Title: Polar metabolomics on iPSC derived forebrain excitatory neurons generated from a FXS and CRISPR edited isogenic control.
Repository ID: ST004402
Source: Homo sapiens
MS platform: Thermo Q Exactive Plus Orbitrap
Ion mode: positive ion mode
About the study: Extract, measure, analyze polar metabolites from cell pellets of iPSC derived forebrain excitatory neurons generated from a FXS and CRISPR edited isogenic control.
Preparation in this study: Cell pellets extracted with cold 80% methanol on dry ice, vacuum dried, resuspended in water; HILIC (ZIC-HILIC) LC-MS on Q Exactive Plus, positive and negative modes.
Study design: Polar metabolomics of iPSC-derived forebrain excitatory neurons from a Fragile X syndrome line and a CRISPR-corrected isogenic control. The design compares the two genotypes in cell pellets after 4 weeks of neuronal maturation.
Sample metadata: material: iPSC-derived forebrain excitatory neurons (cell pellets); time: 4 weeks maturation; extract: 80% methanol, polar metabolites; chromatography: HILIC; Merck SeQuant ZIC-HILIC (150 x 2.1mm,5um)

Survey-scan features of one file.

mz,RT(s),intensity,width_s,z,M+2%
130.159,704,8.4e5,269,-,-
113.108,706,1.0e6,13,-,-
116.071,709,2.2e6,389,-,-
139.123,712,1.1e6,9,-,-
123.040,719,6.2e5,41,-,-
123.055,719,5.2e5,31,-,-
74.097,720,1.0e7,13,1,-
88.076,720,3.1e6,23,-,-
74.097,725,9.8e6,10,-,-
113.108,725,1.1e6,28,-,-
110.072,728,5.7e5,12,-,-
74.097,732,1.0e7,7,1,-
123.055,732,5.8e5,12,-,-
88.076,735,3.2e6,15,-,-
110.072,735,5.9e5,9,-,-
74.097,741,1.1e7,10,1,-
113.108,743,1.1e6,13,-,-
139.123,743,1.1e6,33,-,-
123.040,743,6.4e5,28,-,-
88.076,745,3.3e6,19,-,-
130.159,745,9.3e5,68,-,-
110.072,745,5.9e5,10,-,-
74.097,746,1.2e7,4,1,-
118.086,746,1.0e7,92,-,-
111.092,746,8.4e5,153,-,-
113.108,751,1.1e6,6,-,-
84.081,751,5.3e5,7,-,-
74.097,754,1.3e7,26,-,-
110.072,755,5.8e5,23,-,-
113.108,757,1.1e6,38,-,-
118.086,758,9.9e6,193,-,-
139.123,758,1.2e6,14,-,-
144.982,758,1.1e6,16,-,-
123.040,758,6.3e5,17,-,-
123.055,758,5.6e5,17,-,-
88.076,762,3.4e6,7,-,-
147.113,764,6.5e6,19,1,1
130.086,764,4.4e6,19,1,-
322.077,764,2.6e6,13,1,3
84.081,764,2.2e6,19,1,-
344.058,764,1.5e6,13,1,3
367.134,764,5.1e5,13,1,-
246.181,765,1.8e6,17,1,-
139.123,767,1.1e6,7,-,-
146.980,767,6.1e5,10,-,-
137.071,768,2.1e7,26,1,-
136.062,770,7.8e5,43,1,20
123.055,770,5.6e5,14,-,-
88.076,771,3.3e6,14,-,-
123.055,777,6.4e5,17,-,-
123.040,778,6.9e5,16,1,-
74.097,786,1.2e7,22,-,-
139.123,787,1.1e6,13,-,-
123.040,787,7.1e5,14,1,-
74.097,788,1.1e7,7,-,-
175.119,794,2.9e7,25,1,-
113.108,800,1.0e6,17,-,-
74.097,801,1.2e7,12,1,-
123.055,801,6.0e5,10,-,-
88.076,804,3.4e6,26,-,-
112.087,804,7.3e5,57,-,-
74.097,806,1.2e7,7,-,-
144.982,819,1.6e6,107,-,-
113.108,819,1.0e6,15,-,-
146.980,819,8.1e5,97,-,-
139.123,820,9.8e5,6,-,-
139.123,826,9.9e5,23,-,-
88.076,828,3.4e6,20,-,-
113.108,828,9.1e5,16,-,-
74.097,833,9.9e6,7,-,-
123.055,836,6.1e5,33,-,-
123.055,843,6.2e5,16,-,-
114.092,843,5.5e5,25,-,-
74.097,845,1.2e7,15,-,-
113.108,846,9.7e5,12,-,-
74.097,852,1.1e7,6,-,-
88.076,857,3.0e6,9,-,-
113.108,857,9.9e5,29,-,-
74.097,858,1.3e7,9,1,-
74.097,867,1.3e7,20,1,-
123.055,868,6.1e5,30,-,-
139.123,873,9.2e5,10,-,-
144.982,875,7.1e5,12,-,-
88.076,878,3.3e6,19,-,-
139.123,886,9.5e5,13,-,-
144.982,887,5.7e5,23,-,-
88.076,889,3.3e6,7,-,-
75.100,894,6.2e5,10,-,-
113.108,896,9.0e5,12,-,-
123.055,897,6.3e5,19,-,-
74.097,899,1.2e7,6,-,-
139.123,899,9.3e5,10,-,-
88.076,900,3.3e6,10,-,-
123.055,904,6.5e5,28,-,-
88.076,906,3.3e6,9,-,-
139.123,906,9.7e5,10,-,-
113.108,907,9.4e5,36,-,-
74.097,925,1.4e7,12,1,-
88.076,925,3.4e6,20,-,-
114.092,925,5.4e5,6,-,-
